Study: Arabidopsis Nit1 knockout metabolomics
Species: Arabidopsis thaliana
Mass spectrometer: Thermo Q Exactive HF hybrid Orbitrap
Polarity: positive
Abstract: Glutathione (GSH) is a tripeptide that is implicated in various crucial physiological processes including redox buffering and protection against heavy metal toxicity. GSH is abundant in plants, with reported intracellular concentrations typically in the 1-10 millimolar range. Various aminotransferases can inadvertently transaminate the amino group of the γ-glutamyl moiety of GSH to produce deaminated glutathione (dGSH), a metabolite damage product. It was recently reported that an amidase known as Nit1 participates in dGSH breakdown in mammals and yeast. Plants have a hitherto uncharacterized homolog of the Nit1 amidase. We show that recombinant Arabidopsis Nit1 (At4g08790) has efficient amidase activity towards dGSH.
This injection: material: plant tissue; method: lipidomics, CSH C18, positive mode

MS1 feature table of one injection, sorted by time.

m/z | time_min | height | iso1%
219.0479 | 8.11 | 7.4e5 | -
835.6438 | 8.13 | 1.3e6 | 64
749.6246 | 8.13 | 1.3e6 | 61
699.5907 | 8.13 | 1.0e6 | 43
765.6181 | 8.13 | 5.8e5 | 38
413.2669 | 8.15 | 2.0e6 | -
708.6304 | 8.15 | 1.1e6 | 47
849.6597 | 8.15 | 5.7e5 | 55
436.3426 | 8.15 | 5.7e5 | -
226.9517 | 8.16 | 5.0e5 | -
214.1057 | 8.17 | 5.9e5 | -
951.7273 | 8.17 | 5.6e5 | 63
414.2704 | 8.17 | 5.1e5 | -
721.6270 | 8.20 | 1.1e6 | 47
214.1020 | 8.22 | 1.4e6 | -
967.2651 | 8.22 | 8.6e5 | 87
966.2644 | 8.22 | 8.5e5 | -
710.6459 | 8.22 | 7.0e5 | 59
688.6406 | 8.24 | 3.7e6 | 52
846.2944 | 8.24 | 1.1e6 | 77
597.4888 | 8.25 | 3.6e6 | 40
595.4721 | 8.25 | 7.1e5 | -
599.5036 | 8.25 | 7.0e5 | 53
784.5497 | 8.25 | 5.1e5 | -
646.6146 | 8.27 | 1.2e6 | 48
279.1524 | 8.27 | 6.3e5 | -
401.2904 | 8.28 | 2.5e6 | 25
883.5388 | 8.28 | 6.2e5 | 61
924.7455 | 8.28 | 5.7e5 | 52
694.6362 | 8.28 | 5.5e5 | -
695.6136 | 8.29 | 2.9e6 | 55
663.6084 | 8.29 | 1.5e6 | 51
768.7246 | 8.29 | 1.0e6 | 56
425.3783 | 8.30 | 2.3e6 | 38
229.1955 | 8.30 | 5.6e5 | -
295.2273 | 8.30 | 5.1e5 | -
268.2190 | 8.30 | 1.4e6 | -
878.6618 | 8.30 | 6.6e5 | 57
553.4414 | 8.31 | 3.3e6 | 46
407.3678 | 8.31 | 2.2e6 | 43
882.7347 | 8.31 | 1.2e6 | 61
812.5815 | 8.31 | 1.1e6 | 70
595.4887 | 8.31 | 8.7e5 | -
413.3209 | 8.31 | 8.3e5 | -
673.5936 | 8.31 | 8.2e5 | 50
133.1014 | 8.31 | 8.1e5 | -
134.3586 | 8.31 | 7.9e5 | -
457.3837 | 8.31 | 7.3e5 | -
215.1798 | 8.31 | 5.7e5 | -
134.3618 | 8.31 | 5.4e5 | -
445.3826 | 8.31 | 5.2e5 | -
858.7216 | 8.32 | 5.6e6 | 56
341.3208 | 8.32 | 5.5e6 | 32
700.6694 | 8.32 | 5.0e6 | 18
327.3051 | 8.32 | 3.9e6 | 28
381.3521 | 8.32 | 3.7e6 | -
217.1954 | 8.32 | 3.6e6 | 17
189.1640 | 8.32 | 3.0e6 | 11
203.1798 | 8.32 | 2.9e6 | -
177.1641 | 8.32 | 2.9e6 | 11
531.4934 | 8.32 | 2.5e6 | 50
395.3679 | 8.32 | 2.5e6 | -
231.2111 | 8.32 | 2.4e6 | 26
463.4307 | 8.32 | 2.3e6 | -
749.6233 | 8.32 | 2.1e6 | 59
163.1483 | 8.32 | 2.0e6 | -
743.6823 | 8.32 | 1.9e6 | -
545.5088 | 8.32 | 1.9e6 | -
257.2267 | 8.32 | 1.8e6 | -
325.2894 | 8.32 | 1.7e6 | 16
285.2581 | 8.32 | 1.6e6 | -
391.3362 | 8.32 | 1.5e6 | 38
271.2423 | 8.32 | 1.4e6 | -
410.3868 | 8.32 | 1.3e6 | -
161.1327 | 8.32 | 1.3e6 | -
393.3524 | 8.32 | 1.1e6 | -
491.4621 | 8.32 | 9.7e5 | -
717.0210 | 8.32 | 9.5e5 | 39
745.7057 | 8.32 | 9.0e5 | -
543.4933 | 8.32 | 8.2e5 | -
175.1484 | 8.32 | 8.0e5 | -
287.2738 | 8.32 | 7.9e5 | -
503.4620 | 8.32 | 7.0e5 | -
450.4181 | 8.32 | 6.7e5 | -
123.1170 | 8.32 | 6.2e5 | -
517.4775 | 8.32 | 6.2e5 | -
261.2582 | 8.32 | 6.2e5 | -
315.3052 | 8.32 | 6.1e5 | -
422.3866 | 8.32 | 5.8e5 | -
367.3367 | 8.32 | 5.8e5 | -
573.5396 | 8.32 | 5.1e5 | -
477.4462 | 8.32 | 4.6e6 | 47
149.1328 | 8.32 | 3.9e6 | 18
259.2425 | 8.32 | 3.3e6 | 13
191.1797 | 8.32 | 3.3e6 | 10
179.4203 | 8.32 | 3.1e6 | -
273.2581 | 8.32 | 2.7e6 | 15
205.1954 | 8.32 | 2.2e6 | 13
245.2267 | 8.32 | 2.2e6 | -
712.6419 | 8.32 | 1.4e6 | 45
135.1170 | 8.32 | 1.4e6 | -
339.3051 | 8.32 | 1.4e6 | 17
313.2894 | 8.32 | 1.3e6 | -
489.4463 | 8.32 | 1.3e6 | -
475.4308 | 8.32 | 1.2e6 | -
449.4148 | 8.32 | 1.1e6 | -
219.2111 | 8.32 | 9.2e5 | -
571.5243 | 8.32 | 6.2e5 | -
179.4152 | 8.34 | 5.1e6 | -
599.5555 | 8.34 | 3.0e6 | 37
863.6742 | 8.34 | 1.7e6 | 73
353.3208 | 8.34 | 1.5e6 | 28
179.6660 | 8.34 | 1.4e6 | -
744.7019 | 8.34 | 1.2e6 | -
382.3555 | 8.34 | 1.2e6 | -
421.3835 | 8.34 | 1.1e6 | -
147.1171 | 8.34 | 1.0e6 | -
464.4337 | 8.34 | 9.9e5 | -
355.3366 | 8.34 | 9.9e5 | -
740.7096 | 8.34 | 9.4e5 | -
693.7841 | 8.34 | 9.4e5 | -
423.3990 | 8.34 | 8.7e5 | 31
179.6710 | 8.34 | 8.5e5 | -
170.4055 | 8.34 | 8.4e5 | -
188.0551 | 8.34 | 8.0e5 | -
476.4340 | 8.34 | 7.6e5 | -
587.5558 | 8.34 | 6.2e5 | -
716.3408 | 8.34 | 6.0e5 | -
557.5091 | 8.34 | 5.9e5 | -
170.6565 | 8.34 | 5.9e5 | -
180.4034 | 8.34 | 5.8e5 | -
435.3991 | 8.34 | 5.5e5 | -
409.3835 | 8.34 | 4.3e6 | -
851.6220 | 8.34 | 2.8e6 | 38
716.5756 | 8.34 | 1.7e6 | -
461.4148 | 8.34 | 1.2e6 | -
137.1327 | 8.34 | 1.0e6 | -
299.2739 | 8.34 | 8.8e5 | -
716.3104 | 8.34 | 8.7e5 | -
546.5125 | 8.34 | 8.0e5 | -
678.6107 | 8.34 | 7.6e5 | -
396.3710 | 8.34 | 6.5e5 | -
163.1331 | 8.35 | 1.9e6 | -
187.0578 | 8.35 | 9.4e5 | -
304.2088 | 8.35 | 7.4e5 | -
159.1170 | 8.35 | 5.5e5 | -
652.5673 | 8.36 | 8.3e5 | -
850.6183 | 8.36 | 4.2e6 | -
676.6042 | 8.36 | 3.6e6 | 56
737.6006 | 8.36 | 2.6e6 | 56
779.5851 | 8.36 | 8.1e5 | -
711.4128 | 8.36 | 6.4e5 | -
868.0368 | 8.36 | 5.2e5 | 86
813.6598 | 8.37 | 9.9e5 | -
803.7104 | 8.37 | 5.4e5 | 70
884.7357 | 8.37 | 5.3e5 | -
817.6119 | 8.38 | 6.4e5 | 49
767.6543 | 8.38 | 5.9e5 | -
812.6557 | 8.39 | 1.5e6 | -
698.5887 | 8.39 | 1.5e6 | 57
965.2550 | 8.40 | 1.3e6 | -
1037.3430 | 8.40 | 5.3e5 | -
245.0655 | 8.41 | 3.1e6 | -
245.3155 | 8.41 | 2.9e6 | -
1008.2924 | 8.41 | 2.9e6 | 81
245.5651 | 8.41 | 2.8e6 | 31
1007.2904 | 8.41 | 2.5e6 | -
1031.2909 | 8.41 | 2.4e6 | 99
981.3724 | 8.41 | 2.1e6 | -
245.0736 | 8.41 | 2.0e6 | -
245.3236 | 8.41 | 1.8e6 | -
245.5731 | 8.41 | 1.7e6 | 29
245.8149 | 8.41 | 1.6e6 | 17
966.2555 | 8.41 | 1.3e6 | 72
1050.3577 | 8.41 | 1.2e6 | 76
245.8230 | 8.41 | 1.0e6 | -
191.0706 | 8.41 | 6.6e5 | -
719.6116 | 8.44 | 6.0e5 | 57
714.6562 | 8.45 | 3.8e6 | 55
697.6302 | 8.45 | 5.8e5 | 61
888.6210 | 8.46 | 3.1e6 | -
658.6142 | 8.46 | 1.1e6 | 49
851.6749 | 8.46 | 5.7e5 | 56
638.5882 | 8.48 | 1.3e6 | 47
696.6880 | 8.48 | 1.9e6 | 51
216.1545 | 8.48 | 6.8e5 | -
889.6220 | 8.48 | 6.6e5 | 29
951.7385 | 8.48 | 6.3e5 | 70
902.5895 | 8.48 | 5.4e5 | 66
409.3836 | 8.48 | 5.2e5 | 37
660.6304 | 8.50 | 1.0e6 | -
708.6887 | 8.50 | 7.0e5 | 48
912.7673 | 8.52 | 9.2e5 | 73
882.7355 | 8.52 | 5.7e5 | 61
817.6124 | 8.53 | 4.8e6 | 57
795.6305 | 8.53 | 4.3e6 | 61
895.6804 | 8.53 | 3.9e6 | 62
840.6874 | 8.53 | 8.7e5 | 60
917.7237 | 8.53 | 6.3e5 | -
197.0812 | 8.53 | 5.1e5 | -
800.7295 | 8.53 | 1.0e6 | 64
191.0707 | 8.53 | 7.6e5 | 11
666.5836 | 8.55 | 4.5e6 | 45
240.2690 | 8.55 | 1.0e6 | 20
718.6874 | 8.56 | 1.3e6 | 57
597.4891 | 8.57 | 1.3e6 | 44
599.5048 | 8.57 | 1.3e6 | 49
836.7298 | 8.57 | 1.1e6 | 78
522.5619 | 8.57 | 1.0e6 | -
214.0804 | 8.58 | 2.0e6 | -
214.0743 | 8.59 | 5.8e5 | -
766.6514 | 8.61 | 2.8e6 | 56
324.2175 | 8.61 | 1.9e6 | 21
710.6462 | 8.61 | 1.3e6 | 63
938.7829 | 8.61 | 2.5e6 | 72
1016.8482 | 8.61 | 9.5e5 | 92
749.6234 | 8.61 | 5.1e5 | 72
943.7380 | 8.62 | 8.7e5 | 66
626.5887 | 8.63 | 5.9e5 | 43
214.1022 | 8.64 | 1.4e6 | -
214.1057 | 8.64 | 6.9e5 | -
941.6537 | 8.65 | 8.4e5 | 68
851.6748 | 8.65 | 6.6e5 | 57
397.3838 | 8.66 | 1.4e6 | 40
712.6615 | 8.66 | 8.1e5 | 49
715.6022 | 8.66 | 7.5e5 | -
846.7203 | 8.66 | 6.1e5 | 52
675.5903 | 8.66 | 1.6e6 | 52
1040.2842 | 8.66 | 9.0e5 | 101
395.3680 | 8.66 | 8.4e5 | 36
635.5988 | 8.66 | 7.3e5 | 43
670.6362 | 8.67 | 1.3e6 | 54
792.6127 | 8.67 | 7.0e5 | 64
383.3681 | 8.67 | 5.7e5 | 34
445.3685 | 8.67 | 5.4e5 | -
740.6051 | 8.67 | 5.3e5 | -
734.6466 | 8.69 | 6.5e5 | 62
439.3943 | 8.69 | 9.4e5 | 32
1016.8478 | 8.70 | 1.5e6 | 81
739.6018 | 8.70 | 1.0e6 | -
718.6837 | 8.70 | 9.7e5 | 46
279.1529 | 8.70 | 7.4e5 | -
421.3838 | 8.70 | 6.8e5 | 36
751.6397 | 8.71 | 5.2e6 | 56
750.6313 | 8.71 | 1.6e6 | -
772.6144 | 8.71 | 1.2e6 | -
191.1070 | 8.71 | 8.0e5 | -
789.5952 | 8.72 | 1.3e6 | 62
160.0760 | 8.72 | 7.3e5 | -
151.0757 | 8.72 | 6.0e5 | -
920.3131 | 8.72 | 1.6e6 | 76
295.2275 | 8.73 | 9.5e5 | -
749.6239 | 8.73 | 5.1e5 | -
160.0231 | 8.75 | 5.1e5 | -
619.6189 | 8.77 | 4.9e6 | 49
659.6116 | 8.77 | 3.9e6 | 50
636.6456 | 8.77 | 1.8e6 | 45
409.3836 | 8.77 | 1.2e6 | 34
704.6358 | 8.77 | 9.7e5 | 46
367.3366 | 8.77 | 7.3e5 | 30
862.6188 | 8.77 | 5.4e5 | 58
680.5994 | 8.78 | 1.2e6 | 52
209.0812 | 8.78 | 1.1e6 | 13
722.7039 | 8.78 | 9.2e5 | 56
1021.8008 | 8.79 | 5.7e5 | 87
828.7017 | 8.82 | 8.5e5 | 64
782.6461 | 8.82 | 8.1e5 | 49
543.4934 | 8.82 | 5.4e5 | -
811.6966 | 8.82 | 5.2e5 | 60
1016.8470 | 8.82 | 1.1e6 | -
865.6895 | 8.85 | 3.4e6 | 53
1125.3810 | 8.85 | 1.3e6 | 88
1039.2771 | 8.85 | 1.3e6 | 91
1057.4003 | 8.85 | 1.3e6 | -
616.5677 | 8.85 | 1.1e6 | 42
264.3283 | 8.85 | 1.0e6 | 21
1055.4700 | 8.85 | 7.8e5 | -
263.8199 | 8.86 | 3.2e6 | -
263.5698 | 8.86 | 3.0e6 | -
264.0695 | 8.86 | 2.9e6 | 33
1082.3131 | 8.86 | 2.9e6 | 93
413.2669 | 8.86 | 2.5e6 | -
860.7343 | 8.86 | 2.5e6 | 54
1081.3103 | 8.86 | 2.3e6 | -
1055.4317 | 8.86 | 2.2e6 | 95
1105.3104 | 8.86 | 2.1e6 | 81
264.3192 | 8.86 | 1.8e6 | 25
263.8288 | 8.86 | 1.8e6 | -
264.0785 | 8.86 | 1.7e6 | 32
263.5789 | 8.86 | 1.7e6 | -
1055.1927 | 8.86 | 1.0e6 | -
1057.1633 | 8.86 | 9.8e5 | -
871.6798 | 8.86 | 7.2e5 | 50
1124.3781 | 8.87 | 1.1e6 | -
866.7275 | 8.87 | 7.6e5 | 62
304.2115 | 8.87 | 6.4e5 | -
129.1024 | 8.89 | 5.5e5 | -
888.7666 | 8.90 | 5.6e5 | 41
409.3838 | 8.90 | 5.6e5 | -
704.6358 | 8.90 | 3.7e6 | 49
397.3836 | 8.90 | 1.8e6 | 34
708.6304 | 8.90 | 1.4e6 | 48
713.5862 | 8.90 | 6.8e5 | 48
599.5050 | 8.91 | 6.9e5 | 39
806.6287 | 8.91 | 6.1e5 | 69
919.7478 | 8.92 | 6.5e5 | -
920.7744 | 8.92 | 1.0e6 | 70
882.7351 | 8.92 | 8.8e5 | 61
913.6699 | 8.92 | 8.0e5 | 67
914.7825 | 8.92 | 6.0e5 | 53
543.4935 | 8.92 | 5.7e5 | 46
160.0231 | 8.93 | 7.2e5 | -
219.0479 | 8.94 | 7.9e5 | -
504.5151 | 8.95 | 7.1e5 | 26
764.6360 | 8.95 | 6.9e5 | 58
414.2703 | 8.98 | 6.9e5 | -
216.9231 | 8.98 | 5.7e5 | -
614.5889 | 8.98 | 5.2e5 | 39
611.5566 | 8.98 | 5.0e5 | 52
940.7986 | 8.99 | 2.9e6 | 60
945.7538 | 8.99 | 1.7e6 | 67
131.1626 | 9.01 | 2.2e6 | -
302.1450 | 9.01 | 1.7e6 | -
226.9517 | 9.01 | 8.4e5 | -
744.6672 | 9.01 | 5.6e5 | 59
214.1017 | 9.02 | 1.2e6 | -
1016.8458 | 9.03 | 2.0e6 | 72
1021.8004 | 9.03 | 1.4e6 | 75
756.7029 | 9.06 | 1.0e6 | 75
214.0804 | 9.07 | 1.6e6 | -
686.6464 | 9.07 | 1.4e6 | 51
413.3785 | 9.08 | 5.2e5 | 31
1114.3011 | 9.09 | 5.0e5 | 110
688.6614 | 9.10 | 8.9e5 | 46
214.1021 | 9.11 | 1.4e6 | -
763.6767 | 9.12 | 8.2e5 | 63
259.2424 | 9.13 | 1.6e6 | -
543.4929 | 9.13 | 8.7e5 | -
341.3209 | 9.14 | 2.3e6 | 34
191.1796 | 9.14 | 1.6e6 | -
477.4465 | 9.14 | 1.6e6 | -
449.4150 | 9.14 | 1.6e6 | 46
599.5562 | 9.14 | 1.1e6 | -
285.2580 | 9.14 | 9.8e5 | -
245.2269 | 9.14 | 9.7e5 | -
177.1641 | 9.14 | 9.3e5 | -
163.1483 | 9.14 | 8.7e5 | -
257.2268 | 9.14 | 7.4e5 | -
355.3365 | 9.14 | 6.8e5 | 27
161.1327 | 9.14 | 6.4e5 | -
489.4461 | 9.14 | 6.1e5 | 32
393.2912 | 9.14 | 5.4e5 | -
196.1859 | 9.15 | 4.0e6 | 16
196.4308 | 9.15 | 3.5e6 | -
805.6628 | 9.15 | 2.6e6 | 72
545.5091 | 9.15 | 2.5e6 | 38
196.4366 | 9.15 | 2.4e6 | -
409.3836 | 9.15 | 2.4e6 | 36
395.3679 | 9.15 | 2.2e6 | 32
217.1954 | 9.15 | 1.9e6 | 24
744.6673 | 9.15 | 1.7e6 | 50
847.6492 | 9.15 | 1.6e6 | 48
327.3051 | 9.15 | 1.6e6 | 31
149.1327 | 9.15 | 1.6e6 | 13
381.3521 | 9.15 | 1.4e6 | 31
421.3835 | 9.15 | 1.4e6 | 31
189.1641 | 9.15 | 1.4e6 | 15
667.6181 | 9.15 | 1.3e6 | 55
205.1955 | 9.15 | 1.1e6 | -
273.2582 | 9.15 | 1.1e6 | -
203.1797 | 9.15 | 1.1e6 | -
741.6175 | 9.15 | 1.1e6 | 53
531.4935 | 9.15 | 1.0e6 | 55
313.2896 | 9.15 | 9.6e5 | -
478.4496 | 9.15 | 9.5e5 | -
439.3941 | 9.15 | 9.1e5 | 41
339.3052 | 9.15 | 9.0e5 | -
613.5721 | 9.15 | 8.6e5 | 58
600.5593 | 9.15 | 8.0e5 | -
231.2111 | 9.15 | 7.9e5 | -
940.7972 | 9.15 | 7.3e5 | 61
133.1013 | 9.15 | 6.7e5 | -
353.3208 | 9.15 | 6.7e5 | -
219.2111 | 9.15 | 6.4e5 | -
271.2425 | 9.15 | 6.4e5 | -
135.1170 | 9.15 | 5.6e5 | -
325.2897 | 9.15 | 5.4e5 | -
299.2738 | 9.15 | 5.1e5 | -
994.3315 | 9.15 | 2.5e6 | 91
811.7449 | 9.15 | 2.2e6 | -
812.7602 | 9.15 | 1.5e6 | 50
463.4304 | 9.15 | 1.1e6 | -
1038.8876 | 9.15 | 8.5e5 | -
137.1327 | 9.15 | 7.2e5 | -
944.8306 | 9.15 | 7.1e5 | -
423.3993 | 9.15 | 7.1e5 | -
781.7061 | 9.15 | 6.2e5 | -
517.4779 | 9.15 | 5.9e5 | 31
1008.8389 | 9.15 | 5.8e5 | -
780.7040 | 9.15 | 5.8e5 | -
